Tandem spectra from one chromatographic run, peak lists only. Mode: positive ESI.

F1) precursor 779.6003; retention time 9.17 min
422.2962 | 19 / 421.2931 | 100 / 385.2331 | 7 / 382.3035 | 6 / 381.2957 | 22 / 184.0732 | 8

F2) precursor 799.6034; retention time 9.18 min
487.3383 | 7 / 460.3193 | 8 / 459.3021 | 9 / 442.3033 | 39 / 441.2962 | 58 / 438.2949 | 9 / 437.3032 | 8 / 437.2135 | 8 / 431.3436 | 7 / 415.2308 | 7 / 394.3005 | 7 / 385.2369 | 6 / 383.3129 | 13 / 382.3007 | 10 / 381.2985 | 50 / 341.3392 | 6 / 185.0776 | 7 / 184.0740 | 100

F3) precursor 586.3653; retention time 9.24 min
568.4498 | 12 / 547.6660 | 10 / 426.3254 | 10 / 369.2211 | 11 / 321.1678 | 11 / 311.2916 | 12 / 297.2014 | 10 / 288.1982 | 12 / 288.1490 | 10 / 287.1814 | 10 / 285.9128 | 10 / 260.1617 | 15 / 252.2614 | 13 / 242.2874 | 10 / 220.1676 | 11 / 129.0733 | 14 / 128.0700 | 100 / 87.0412 | 10

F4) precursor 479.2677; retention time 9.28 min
479.2675 | 100 / 477.4035 | 17 / 461.3198 | 13 / 452.4185 | 12 / 437.3004 | 17 / 397.3136 | 15 / 395.7422 | 12 / 293.1816 | 11 / 289.1790 | 12 / 280.9898 | 11 / 271.2263 | 13 / 264.2812 | 13 / 245.2201 | 13 / 242.0584 | 12 / 235.0858 | 11 / 125.8540 | 12 / 114.0338 | 13 / 108.0394 | 12

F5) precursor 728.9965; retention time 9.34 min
686.4535 | 44 / 686.4410 | 18 / 685.4306 | 100 / 591.5283 | 17 / 550.2424 | 15 / 291.2196 | 14 / 284.8118 | 14 / 275.1925 | 15 / 273.1860 | 18 / 260.1685 | 16 / 245.1676 | 15 / 233.1743 | 27 / 186.1241 | 27 / 184.0697 | 28 / 164.0134 | 14 / 157.1089 | 17 / 117.0875 | 38 / 87.0432 | 16

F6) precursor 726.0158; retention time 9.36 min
724.4921 | 10 / 687.4476 | 16 / 686.4376 | 42 / 685.4361 | 100 / 664.4664 | 19 / 663.4478 | 13 / 609.3989 | 12 / 445.3666 | 10 / 378.3024 | 10 / 244.1646 | 12 / 233.1745 | 27 / 206.1402 | 10 / 204.1529 | 19 / 200.1199 | 12 / 186.1220 | 32 / 184.0711 | 13 / 175.1335 | 31 / 117.0918 | 26

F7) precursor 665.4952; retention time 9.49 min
665.4932 | 100 / 663.4524 | 13 / 663.3896 | 10 / 608.3967 | 17 / 552.3320 | 13 / 551.3332 | 16 / 549.4820 | 12 / 496.2707 | 11 / 495.2651 | 38 / 440.2135 | 11 / 409.2549 | 26 / 355.2314 | 10 / 353.2295 | 25 / 307.1042 | 10 / 284.2549 | 11 / 275.1823 | 13 / 233.0240 | 10 / 210.1061 | 10

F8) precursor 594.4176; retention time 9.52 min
594.4202 | 100 / 579.3950 | 26 / 497.2764 | 32 / 481.3391 | 21 / 455.3111 | 22 / 442.5416 | 22 / 435.3949 | 22 / 362.3100 | 22 / 310.3096 | 69 / 309.3227 | 21 / 300.0528 | 21 / 281.0767 | 22 / 264.2694 | 23 / 179.1484 | 25 / 155.0062 | 22 / 139.9663 | 23 / 116.0145 | 25 / 77.0332 | 23

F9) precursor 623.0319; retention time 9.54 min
623.0312 | 100 / 602.0281 | 7 / 594.3706 | 9 / 558.0165 | 25 / 541.0075 | 14 / 540.0043 | 60 / 477.9908 | 19 / 475.9926 | 6 / 455.9858 | 15 / 416.9644 | 8 / 415.9806 | 19 / 413.9802 | 8 / 396.9521 | 9 / 393.9698 | 23 / 352.9461 | 10 / 289.9476 | 13 / 248.9931 | 6 / 211.0842 | 10

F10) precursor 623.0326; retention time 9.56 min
623.0294 | 100 / 606.3715 | 12 / 560.0069 | 11 / 558.0140 | 31 / 540.0063 | 91 / 477.9918 | 43 / 475.9984 | 17 / 455.9849 | 30 / 415.9724 | 19 / 413.9734 | 25 / 393.9683 | 17 / 373.9639 | 12 / 353.9566 | 11 / 352.9510 | 10 / 351.9615 | 10 / 291.9389 | 12 / 260.1628 | 12 / 121.9949 | 15

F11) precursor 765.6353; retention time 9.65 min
623.5014 | 6 / 421.3063 | 8 / 369.3269 | 6 / 368.3216 | 23 / 367.3177 | 100 / 184.0733 | 14

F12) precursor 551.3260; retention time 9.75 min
551.3240 | 100 / 548.3780 | 7 / 414.2873 | 8 / 412.3919 | 6 / 341.3242 | 7 / 331.2815 | 6 / 327.1913 | 11 / 300.2799 | 6 / 299.3434 | 8 / 283.2793 | 9 / 266.2763 | 10 / 265.2706 | 8 / 264.2659 | 18 / 252.2723 | 10 / 212.0873 | 7 / 184.0666 | 7 / 180.0994 | 7 / 97.0992 | 7

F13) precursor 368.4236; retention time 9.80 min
368.4265 | 100 / 366.3117 | 33 / 353.2745 | 11 / 347.1848 | 12 / 284.2816 | 14 / 280.0743 | 11 / 244.1319 | 11 / 200.1282 | 13 / 188.0715 | 20 / 182.0950 | 15 / 175.0614 | 22 / 169.0874 | 24 / 150.1348 | 12 / 128.0220 | 13 / 125.0002 | 13 / 123.0775 | 19 / 116.1087 | 14 / 99.0779 | 15

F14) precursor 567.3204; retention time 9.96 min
567.3191 | 100 / 565.5003 | 18 / 565.3407 | 20 / 564.4465 | 17 / 473.2695 | 16 / 426.4009 | 22 / 425.3996 | 22 / 417.3149 | 15 / 335.2622 | 15 / 314.2137 | 25 / 291.1937 | 18 / 288.1978 | 21 / 286.1899 | 17 / 282.2777 | 42 / 211.1561 | 14 / 203.0634 | 14 / 175.1400 | 15 / 162.1372 | 14

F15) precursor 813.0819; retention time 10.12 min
813.0845 | 17 / 810.5901 | 22 / 797.4033 | 18 / 796.6613 | 49 / 673.6155 | 18 / 285.2008 | 15 / 273.1831 | 25 / 264.2677 | 16 / 233.1733 | 17 / 229.1411 | 15 / 215.1426 | 29 / 204.1557 | 16 / 185.0752 | 17 / 184.0729 | 100 / 175.1357 | 20 / 145.0898 | 17 / 117.0895 | 34 / 102.1244 | 14

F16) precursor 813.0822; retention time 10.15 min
797.6704 | 20 / 796.6640 | 23 / 643.5295 | 25 / 635.6139 | 16 / 634.6232 | 25 / 617.5949 | 19 / 370.3643 | 15 / 302.2032 | 24 / 264.2950 | 14 / 233.1663 | 31 / 206.1344 | 28 / 186.1257 | 51 / 184.0736 | 100 / 175.1311 | 23 / 173.1308 | 15 / 157.1002 | 16 / 117.0891 | 43 / 115.0742 | 14

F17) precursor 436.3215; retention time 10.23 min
436.3219 | 100 / 434.3502 | 17 / 434.2797 | 12 / 419.2953 | 13 / 379.9045 | 16 / 373.3195 | 17 / 365.2253 | 12 / 339.0329 | 12 / 210.9916 | 16 / 203.0862 | 13 / 197.0887 | 12 / 187.1458 | 13 / 181.0988 | 13 / 171.0681 | 16 / 165.9794 | 15 / 125.0614 | 12 / 115.0423 | 16 / 107.0808 | 14

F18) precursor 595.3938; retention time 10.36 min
595.3925 | 100 / 593.5555 | 10 / 593.5027 | 8 / 592.8876 | 10 / 578.3725 | 8 / 495.1433 | 8 / 465.3719 | 8 / 365.3049 | 8 / 327.3338 | 12 / 314.2045 | 8 / 311.3130 | 9 / 310.3127 | 32 / 310.2402 | 8 / 309.3315 | 16 / 282.2820 | 9 / 264.2690 | 13 / 212.0908 | 19 / 211.0867 | 95

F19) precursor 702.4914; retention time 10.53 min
700.3585 | 35 / 699.3595 | 32 / 698.9971 | 6 / 606.5438 | 9 / 605.5469 | 10 / 603.5371 | 7 / 561.4871 | 5 / 291.2142 | 5 / 264.1721 | 5 / 261.1687 | 6 / 235.1606 | 5 / 200.1203 | 6 / 185.1036 | 6 / 184.0730 | 100 / 158.1451 | 5 / 157.1206 | 6 / 117.0905 | 8 / 99.0818 | 5

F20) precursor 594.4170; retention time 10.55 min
594.4169 | 100 / 592.5103 | 13 / 592.0288 | 14 / 462.3792 | 8 / 372.1757 | 8 / 339.2890 | 13 / 328.3245 | 9 / 327.3339 | 24 / 315.2073 | 10 / 311.3076 | 13 / 310.3087 | 21 / 282.2741 | 16 / 264.2656 | 13 / 212.0919 | 32 / 211.0869 | 93 / 211.0406 | 8 / 210.0757 | 13 / 158.0978 | 8

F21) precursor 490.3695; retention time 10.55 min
490.3695 | 100 / 433.3287 | 9 / 420.3327 | 14 / 394.3041 | 11 / 361.1528 | 9 / 360.2354 | 9 / 351.1890 | 9 / 270.3170 | 10 / 258.1584 | 12 / 235.1864 | 10 / 227.1810 | 9 / 198.1841 | 9 / 197.8596 | 9 / 191.0354 | 11 / 187.1185 | 13 / 163.1437 | 9 / 163.0523 | 9 / 155.9430 | 10

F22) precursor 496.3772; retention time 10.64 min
494.5707 | 20 / 434.3912 | 11 / 433.3167 | 11 / 381.8168 | 17 / 370.2775 | 12 / 342.2539 | 11 / 318.7924 | 12 / 310.1037 | 11 / 262.1738 | 15 / 261.1713 | 17 / 260.1637 | 100 / 258.1616 | 12 / 238.1558 | 11 / 193.1209 | 12 / 162.0537 | 12 / 121.0656 | 11 / 106.0731 | 12 / 95.0591 | 14

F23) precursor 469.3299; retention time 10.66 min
469.3316 | 38 / 466.4193 | 36 / 329.1759 | 63 / 318.2324 | 32 / 288.1919 | 43 / 234.8210 | 32 / 233.1360 | 30 / 232.1325 | 100 / 232.0966 | 52 / 229.1623 | 38 / 228.9367 | 33 / 195.1208 | 31 / 191.1813 | 37 / 173.0734 | 37 / 134.0910 | 31 / 125.1349 | 42 / 114.0956 | 34 / 109.0979 | 49

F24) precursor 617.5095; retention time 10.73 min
617.5152 | 70 / 540.0092 | 98 / 455.9992 | 53 / 415.9806 | 57 / 377.0854 | 65 / 333.9573 | 59 / 325.0700 | 57 / 295.1901 | 54 / 282.2814 | 60 / 269.9284 | 62 / 264.2698 | 100 / 262.2566 | 63 / 251.1767 | 55 / 236.2548 | 62 / 208.9639 | 51 / 207.2090 | 64 / 152.1584 | 58 / 87.0394 | 67

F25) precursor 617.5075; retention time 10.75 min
615.5660 | 88 / 615.4949 | 74 / 604.5607 | 66 / 558.0192 | 100 / 540.0111 | 87 / 517.4169 | 67 / 380.3196 | 66 / 375.9501 | 74 / 373.0243 | 72 / 365.3017 | 67 / 326.3114 | 66 / 287.9571 | 67 / 264.2747 | 98 / 260.1589 | 74 / 255.2320 | 79 / 251.1769 | 66 / 109.1042 | 86 / 87.0413 | 87

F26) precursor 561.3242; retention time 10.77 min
561.3245 | 45 / 559.5701 | 21 / 559.5192 | 100 / 559.3831 | 81 / 515.3235 | 17 / 513.4364 | 13 / 502.3623 | 13 / 359.2519 | 13 / 327.3373 | 32 / 310.3105 | 24 / 299.2954 | 12 / 282.2805 | 28 / 281.3135 | 14 / 184.8903 | 14 / 151.0693 | 13 / 137.9114 | 13 / 124.0875 | 12 / 95.0855 | 13

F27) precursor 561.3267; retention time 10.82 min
561.3219 | 78 / 559.5163 | 100 / 559.3818 | 35 / 541.3259 | 12 / 518.8239 | 14 / 518.3893 | 11 / 469.3174 | 11 / 371.2296 | 11 / 311.3130 | 13 / 310.3492 | 11 / 310.3136 | 28 / 291.0551 | 12 / 282.2762 | 61 / 281.3335 | 10 / 281.2952 | 13 / 260.8582 | 11 / 137.1374 | 11 / 124.0897 | 11

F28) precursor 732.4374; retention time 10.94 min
732.4363 | 100 / 688.4841 | 3 / 678.3766 | 4 / 526.2728 | 17 / 518.1988 | 4 / 470.2044 | 4 / 337.2271 | 4 / 306.8186 | 4 / 259.1408 | 3 / 253.1463 | 4 / 216.1392 | 4 / 213.1395 | 4 / 206.1429 | 4 / 197.1110 | 4 / 189.1335 | 3 / 184.0713 | 11 / 175.1296 | 5 / 87.0412 | 3

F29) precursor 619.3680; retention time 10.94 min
619.3678 | 100 / 617.6407 | 21 / 617.5674 | 20 / 617.5057 | 28 / 616.5670 | 23 / 575.3516 | 15 / 558.0164 | 33 / 541.0062 | 16 / 540.0052 | 96 / 477.9883 | 38 / 475.9984 | 36 / 457.5619 | 17 / 413.9792 | 17 / 391.9749 | 16 / 291.9407 | 22 / 264.2697 | 30 / 233.1727 | 15 / 123.1172 | 16

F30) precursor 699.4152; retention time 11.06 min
699.4168 | 100 / 695.7538 | 8 / 645.3577 | 9 / 640.9930 | 10 / 604.3749 | 10 / 589.3168 | 10 / 440.9375 | 9 / 419.2264 | 8 / 398.1983 | 10 / 307.7632 | 9 / 288.1763 | 8 / 286.1807 | 12 / 185.1311 | 10 / 184.0740 | 54 / 182.1918 | 8 / 108.0870 | 8 / 99.0780 | 10 / 64.0028 | 9

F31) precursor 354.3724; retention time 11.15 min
354.3719 | 100 / 311.3546 | 7 / 308.3280 | 9 / 307.3096 | 10 / 298.3024 | 11 / 273.1711 | 9 / 270.2745 | 8 / 270.0686 | 8 / 228.2361 | 10 / 226.2105 | 9 / 222.0946 | 7 / 200.2013 | 9 / 196.1020 | 9 / 186.1897 | 8 / 175.0612 | 8 / 172.1643 | 13 / 119.0921 | 10 / 102.0942 | 10

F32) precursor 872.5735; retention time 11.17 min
872.5828 | 41 / 870.0840 | 26 / 430.3407 | 14 / 417.2462 | 23 / 321.2284 | 14 / 287.1807 | 15 / 274.1939 | 14 / 272.1962 | 18 / 261.1703 | 28 / 247.1727 | 14 / 233.1732 | 20 / 204.1357 | 14 / 203.1273 | 61 / 200.1218 | 100 / 157.1226 | 14 / 117.0918 | 34 / 101.0944 | 24 / 87.0425 | 93

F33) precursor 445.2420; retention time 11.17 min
445.2387 | 100 / 443.3285 | 8 / 443.2399 | 10 / 443.1897 | 8 / 443.1520 | 11 / 402.8244 | 9 / 399.2317 | 26 / 385.1803 | 8 / 359.1308 | 11 / 341.2014 | 9 / 282.1840 | 11 / 228.1731 | 12 / 221.1151 | 12 / 213.0089 | 8 / 157.0970 | 9 / 156.1690 | 8 / 140.0414 | 14 / 132.0889 | 12

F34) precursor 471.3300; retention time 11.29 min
471.3315 | 100 / 469.4379 | 12 / 469.3346 | 12 / 463.7229 | 15 / 457.3582 | 15 / 434.3752 | 11 / 428.2694 | 31 / 428.2135 | 10 / 427.2765 | 12 / 425.2799 | 18 / 383.1066 | 13 / 375.3852 | 11 / 330.8117 | 18 / 287.1783 | 10 / 254.2452 | 16 / 197.0917 | 14 / 191.1703 | 15 / 117.9777 | 17

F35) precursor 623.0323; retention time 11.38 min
623.0315 | 100 / 620.3770 | 40 / 558.0171 | 36 / 541.2240 | 14 / 540.0005 | 83 / 478.0275 | 16 / 477.9829 | 15 / 475.9932 | 19 / 473.2528 | 16 / 455.9862 | 16 / 413.9787 | 19 / 393.9736 | 19 / 332.9568 | 16 / 325.2708 | 18 / 289.9453 | 22 / 236.2334 | 18 / 221.7511 | 14 / 187.1486 | 15

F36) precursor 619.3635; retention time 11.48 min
619.3644 | 90 / 617.4981 | 47 / 617.4153 | 40 / 573.3560 | 40 / 558.0125 | 100 / 541.0154 | 49 / 540.0082 | 95 / 498.9996 | 42 / 413.9789 | 37 / 352.9350 | 32 / 311.9411 | 33 / 311.1797 | 30 / 289.9452 | 30 / 283.2706 | 34 / 265.2688 | 32 / 222.9756 | 31 / 209.9478 | 39 / 195.0542 | 30

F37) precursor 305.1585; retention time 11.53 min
305.1579 | 10 / 303.2084 | 7 / 287.1812 | 9 / 286.1810 | 15 / 230.1173 | 14 / 213.0556 | 7 / 205.1056 | 13 / 197.0778 | 9 / 189.1310 | 14 / 186.0978 | 8 / 177.1613 | 7 / 177.1322 | 10 / 176.0618 | 13 / 175.0611 | 100 / 174.0555 | 7 / 159.0716 | 11 / 147.0696 | 14 / 133.0526 | 16

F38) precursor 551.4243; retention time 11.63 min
549.6119 | 10 / 536.1897 | 8 / 532.5411 | 8 / 486.2002 | 8 / 397.0679 | 8 / 364.1772 | 8 / 296.2117 | 9 / 289.1988 | 33 / 288.1945 | 100 / 286.1844 | 8 / 265.0644 | 8 / 264.2696 | 9 / 260.1658 | 10 / 246.1485 | 9 / 236.2361 | 8 / 223.1118 | 10 / 164.1404 | 8 / 87.0449 | 9

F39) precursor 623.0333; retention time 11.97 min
623.0338 | 100 / 621.3722 | 32 / 619.6086 | 40 / 540.0085 | 88 / 496.5423 | 34 / 480.0270 | 34 / 478.9693 | 28 / 475.9999 | 30 / 455.9794 | 34 / 439.2274 | 28 / 367.9275 | 29 / 333.0205 | 30 / 331.9513 | 45 / 297.2701 | 33 / 290.9261 | 31 / 268.0114 | 29 / 262.2500 | 35 / 117.0854 | 27

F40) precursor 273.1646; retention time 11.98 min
230.1333 | 17 / 214.0857 | 11 / 202.0809 | 19 / 201.0707 | 11 / 200.0708 | 23 / 198.0611 | 11 / 189.0825 | 11 / 188.0752 | 13 / 188.0677 | 14 / 186.0545 | 25 / 175.0620 | 100 / 172.0758 | 17 / 160.0935 | 11 / 147.0652 | 15 / 146.0573 | 25 / 130.0249 | 13 / 97.0288 | 11 / 78.0502 | 11

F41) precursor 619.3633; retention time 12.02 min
619.3701 | 100 / 573.3574 | 31 / 558.0117 | 50 / 540.0113 | 76 / 520.9990 | 28 / 455.9882 | 38 / 415.9944 | 26 / 380.2919 | 30 / 371.9610 | 32 / 309.9575 | 26 / 274.9383 | 26 / 268.8189 | 26 / 265.2749 | 28 / 264.2608 | 28 / 203.1230 | 26 / 191.1288 | 31 / 112.1061 | 27 / 107.0869 | 27

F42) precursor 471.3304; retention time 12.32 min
471.3315 | 100 / 469.3074 | 9 / 443.1531 | 13 / 427.2628 | 9 / 416.4274 | 9 / 416.3219 | 8 / 413.1239 | 11 / 386.9779 | 14 / 381.2859 | 10 / 374.1235 | 8 / 329.1547 | 18 / 320.8730 | 8 / 315.1481 | 9 / 299.1897 | 9 / 247.0389 | 10 / 226.2530 | 11 / 136.0550 | 8 / 121.0594 | 13

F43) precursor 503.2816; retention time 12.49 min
503.2844 | 100 / 501.3680 | 17 / 461.4046 | 13 / 458.2775 | 12 / 457.2753 | 28 / 446.2576 | 15 / 411.2537 | 13 / 399.2849 | 14 / 399.2253 | 13 / 392.2144 | 13 / 371.1597 | 18 / 310.0858 | 13 / 294.2475 | 19 / 283.2565 | 10 / 232.0566 | 10 / 213.0870 | 22 / 184.8817 | 13 / 165.0124 | 14

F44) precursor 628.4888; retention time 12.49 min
626.9274 | 10 / 626.6587 | 10 / 585.4023 | 11 / 561.5051 | 47 / 560.4977 | 100 / 560.2457 | 10 / 546.3403 | 11 / 388.1034 | 11 / 355.2870 | 10 / 355.1858 | 12 / 320.0675 | 15 / 319.2253 | 9 / 266.1981 | 12 / 264.2702 | 9 / 260.2447 | 9 / 242.2808 | 10 / 164.9282 | 10 / 156.2010 | 10

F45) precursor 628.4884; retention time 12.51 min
626.3857 | 8 / 626.2962 | 7 / 625.4259 | 10 / 625.3806 | 6 / 625.3092 | 8 / 604.5353 | 7 / 582.4872 | 9 / 570.9873 | 9 / 562.5089 | 9 / 561.5023 | 34 / 560.5004 | 100 / 560.4064 | 8 / 481.2034 | 6 / 282.2841 | 6 / 265.1907 | 7 / 261.1373 | 6 / 184.8846 | 6 / 123.0796 | 7

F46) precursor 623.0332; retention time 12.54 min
623.0342 | 100 / 621.3854 | 48 / 620.3653 | 56 / 619.3629 | 72 / 595.7708 | 34 / 561.5052 | 61 / 560.4901 | 38 / 558.0214 | 64 / 540.0641 | 45 / 540.0078 | 47 / 503.2940 | 40 / 478.0958 | 34 / 477.9859 | 55 / 475.9900 | 57 / 331.9576 | 55 / 260.9675 | 38 / 250.9092 | 33 / 206.9659 | 34

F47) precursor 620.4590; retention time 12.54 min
618.6066 | 28 / 573.3588 | 25 / 562.5007 | 20 / 561.5077 | 96 / 560.5035 | 100 / 558.3669 | 23 / 558.0129 | 29 / 540.0102 | 42 / 494.0079 | 19 / 477.9875 | 32 / 415.9703 | 20 / 413.9777 | 19 / 352.0356 | 18 / 293.2841 | 17 / 265.9913 | 18 / 260.1653 | 20 / 245.9744 | 18 / 86.0999 | 19

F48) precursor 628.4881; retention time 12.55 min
626.3292 | 4 / 625.3143 | 5 / 603.4102 | 4 / 589.3687 | 5 / 586.3083 | 4 / 562.5073 | 14 / 561.5022 | 39 / 560.5779 | 13 / 560.5037 | 100 / 504.9764 | 4 / 466.4107 | 4 / 385.1767 | 4 / 316.2178 | 5 / 294.2823 | 4 / 283.2840 | 5 / 240.1173 | 6 / 121.0614 | 5 / 90.9720 | 4

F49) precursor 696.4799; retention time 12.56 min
692.4805 | 13 / 675.4551 | 11 / 630.5975 | 11 / 562.5054 | 25 / 561.5024 | 100 / 560.5012 | 80 / 503.3206 | 12 / 440.3574 | 12 / 398.3926 | 11 / 392.6603 | 11 / 353.2794 | 10 / 344.2615 | 13 / 329.1542 | 13 / 315.0594 | 13 / 311.2989 | 10 / 221.1420 | 12 / 197.1893 | 11 / 88.0476 | 12

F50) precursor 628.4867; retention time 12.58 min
562.5115 | 16 / 561.6931 | 4 / 561.5040 | 35 / 560.5012 | 100 / 560.3170 | 4 / 337.2658 | 4 / 265.2004 | 5 / 264.2684 | 5 / 262.1180 | 5 / 260.1649 | 5 / 165.1659 | 5 / 158.9611 | 5 / 123.1171 | 6

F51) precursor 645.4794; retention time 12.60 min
643.4363 | 13 / 643.2648 | 12 / 630.6237 | 14 / 599.4688 | 13 / 560.5129 | 28 / 513.2023 | 13 / 487.3283 | 12 / 485.3862 | 16 / 474.9541 | 12 / 353.2190 | 18 / 282.2809 | 12 / 265.2680 | 13 / 265.1879 | 17 / 264.3114 | 17 / 264.2705 | 100 / 247.0168 | 13 / 103.0830 | 16 / 93.0639 | 17

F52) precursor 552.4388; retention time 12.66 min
552.4421 | 12 / 550.6296 | 60 / 535.3430 | 9 / 484.9036 | 9 / 465.2944 | 12 / 427.9478 | 9 / 353.3340 | 11 / 298.2851 | 10 / 290.2064 | 10 / 289.2007 | 27 / 288.1949 | 100 / 286.1784 | 21 / 269.1056 | 9 / 268.2943 | 10 / 242.2771 | 10 / 190.1379 | 10 / 161.0783 | 10 / 158.9660 | 9

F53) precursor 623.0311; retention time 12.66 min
623.0287 | 100 / 621.3644 | 26 / 620.3723 | 77 / 561.4924 | 43 / 539.9962 | 67 / 493.9980 | 28 / 455.9836 | 43 / 413.9689 | 28 / 351.9651 | 35 / 349.9605 | 28 / 340.3588 | 30 / 290.9122 | 25 / 287.9396 | 28 / 285.8252 | 24 / 270.9250 | 29 / 267.9362 | 31 / 125.9900 | 28 / 101.9937 | 32

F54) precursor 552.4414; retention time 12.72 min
550.6279 | 16 / 289.1984 | 22 / 288.1959 | 100 / 288.0582 | 4

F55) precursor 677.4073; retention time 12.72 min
677.4037 | 100 / 675.6180 | 10 / 675.4603 | 13 / 631.4014 | 12 / 560.4730 | 10 / 551.4038 | 14 / 551.3338 | 12 / 538.3938 | 21 / 537.3962 | 12 / 527.2386 | 12 / 507.2437 | 12 / 480.9162 | 10 / 388.2375 | 10 / 317.2544 | 11 / 293.3045 | 14 / 255.2287 | 15 / 115.0744 | 14 / 83.0850 | 20

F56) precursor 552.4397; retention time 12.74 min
550.6252 | 14 / 316.2293 | 6 / 289.1989 | 23 / 288.2617 | 4 / 288.1955 | 100 / 260.1581 | 6

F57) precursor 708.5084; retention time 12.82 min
708.5015 | 16 / 705.5601 | 17 / 705.4123 | 13 / 687.4614 | 15 / 665.4649 | 14 / 664.4557 | 48 / 663.4538 | 50 / 639.4905 | 28 / 609.4290 | 19 / 608.3959 | 38 / 607.3909 | 100 / 558.7273 | 12 / 552.3267 | 46 / 551.3245 | 77 / 496.2690 | 13 / 495.2688 | 34 / 439.1908 | 16 / 424.3490 | 12

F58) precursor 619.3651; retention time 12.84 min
619.3667 | 100 / 574.3687 | 22 / 573.3516 | 21 / 560.5042 | 42 / 558.0164 | 29 / 553.2055 | 21 / 540.0100 | 96 / 477.9848 | 29 / 413.9689 | 23 / 352.0271 | 20 / 289.2056 | 22 / 264.2686 | 26 / 221.0763 | 22 / 208.9721 | 20 / 198.9821 | 22 / 185.9508 | 20 / 184.1148 | 23 / 73.9450 | 26

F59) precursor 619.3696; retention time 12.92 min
619.3660 | 100 / 575.3723 | 26 / 574.3857 | 27 / 573.3661 | 64 / 561.3403 | 31 / 558.0233 | 37 / 541.0079 | 50 / 539.9980 | 52 / 477.9939 | 53 / 456.0338 | 27 / 433.9843 | 56 / 393.9778 | 47 / 282.2784 | 41 / 269.9486 | 38 / 264.2625 | 31 / 257.1669 | 38 / 171.0997 | 30 / 87.0415 | 34

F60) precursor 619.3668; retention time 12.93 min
619.3674 | 100 / 617.4197 | 12 / 600.3846 | 15 / 594.4667 | 21 / 574.3757 | 11 / 561.4953 | 10 / 560.0031 | 14 / 543.8824 | 13 / 540.0074 | 23 / 449.2751 | 12 / 393.9789 | 24 / 330.0316 | 17 / 327.1812 | 14 / 270.9913 | 12 / 264.2705 | 14 / 264.0402 | 19 / 216.9235 | 14 / 207.9826 | 12

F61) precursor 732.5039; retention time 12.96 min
691.4446 | 13 / 689.4399 | 32 / 688.4490 | 68 / 687.4434 | 100 / 686.4326 | 30 / 664.4680 | 24 / 607.3931 | 20 / 577.5374 | 16 / 504.1634 | 18 / 496.3473 | 15 / 495.2559 | 22 / 494.0427 | 15 / 462.3708 | 17 / 394.9756 | 14 / 300.1869 | 13 / 216.9231 | 16 / 155.0160 | 15 / 117.0865 | 18

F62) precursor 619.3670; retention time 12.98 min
619.3649 | 100 / 617.5223 | 34 / 616.5927 | 24 / 573.3577 | 24 / 560.5996 | 21 / 540.0070 | 48 / 533.7350 | 24 / 478.9818 | 21 / 478.0005 | 20 / 455.9863 | 21 / 416.9747 | 20 / 397.3099 | 24 / 351.9532 | 21 / 331.9535 | 31 / 282.2809 | 21 / 267.9463 | 26 / 264.2659 | 37 / 248.9134 | 20

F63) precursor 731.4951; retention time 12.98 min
728.4773 | 5 / 688.4446 | 25 / 687.4407 | 84 / 686.4413 | 100 / 685.4371 | 10 / 675.6045 | 5 / 673.6374 | 8 / 671.9874 | 5 / 660.5896 | 8 / 607.3932 | 5 / 561.4990 | 5 / 486.4110 | 5 / 309.7014 | 5 / 286.1818 | 7 / 241.1316 | 6 / 157.8204 | 5 / 132.1026 | 5 / 127.1486 | 5

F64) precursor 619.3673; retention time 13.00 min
619.3674 | 99 / 616.5817 | 47 / 574.3635 | 29 / 559.9977 | 22 / 540.0074 | 45 / 517.4529 | 23 / 483.7889 | 26 / 475.9921 | 33 / 473.2918 | 25 / 455.9861 | 41 / 395.1300 | 24 / 393.9889 | 29 / 329.9590 | 25 / 289.9438 | 25 / 274.9320 | 26 / 264.2711 | 100 / 255.2382 | 24 / 243.2912 | 24

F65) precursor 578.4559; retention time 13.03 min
576.5117 | 12 / 502.5007 | 12 / 487.3329 | 12 / 442.2995 | 16 / 413.1721 | 14 / 357.1418 | 13 / 342.2436 | 11 / 316.2357 | 15 / 315.2084 | 40 / 314.2090 | 100 / 283.2888 | 16 / 282.2747 | 15 / 264.2707 | 24 / 206.8945 | 11 / 183.0650 | 16 / 129.0567 | 14 / 100.0738 | 13 / 87.0432 | 16

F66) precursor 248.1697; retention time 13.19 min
246.1429 | 7 / 230.1361 | 9 / 209.1020 | 7 / 175.0615 | 12 / 172.0733 | 7 / 165.1151 | 7 / 148.0857 | 15 / 147.0648 | 8 / 130.0885 | 6 / 130.0726 | 7 / 125.0924 | 15 / 124.0863 | 100 / 121.0877 | 8 / 121.0024 | 10 / 109.0627 | 6 / 107.0577 | 18 / 100.9247 | 6 / 83.0560 | 11

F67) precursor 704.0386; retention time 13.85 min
645.0118 | 22 / 644.1760 | 13 / 644.0118 | 100 / 642.7549 | 10 / 612.8087 | 13 / 595.0860 | 12 / 594.7660 | 12 / 589.2523 | 10 / 578.7991 | 9 / 559.7996 | 11 / 557.6993 | 10 / 555.7809 | 11 / 482.7658 | 11 / 381.8596 | 12 / 380.8387 | 11 / 357.0882 | 11 / 307.2330 | 10 / 264.8930 | 11

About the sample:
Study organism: Homo sapiens
Acquired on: maXis
Preparation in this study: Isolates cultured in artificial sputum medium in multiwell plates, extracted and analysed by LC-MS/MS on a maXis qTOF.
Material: culture
Medium: artificial sputum medium
Data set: CF Strains ASM Media
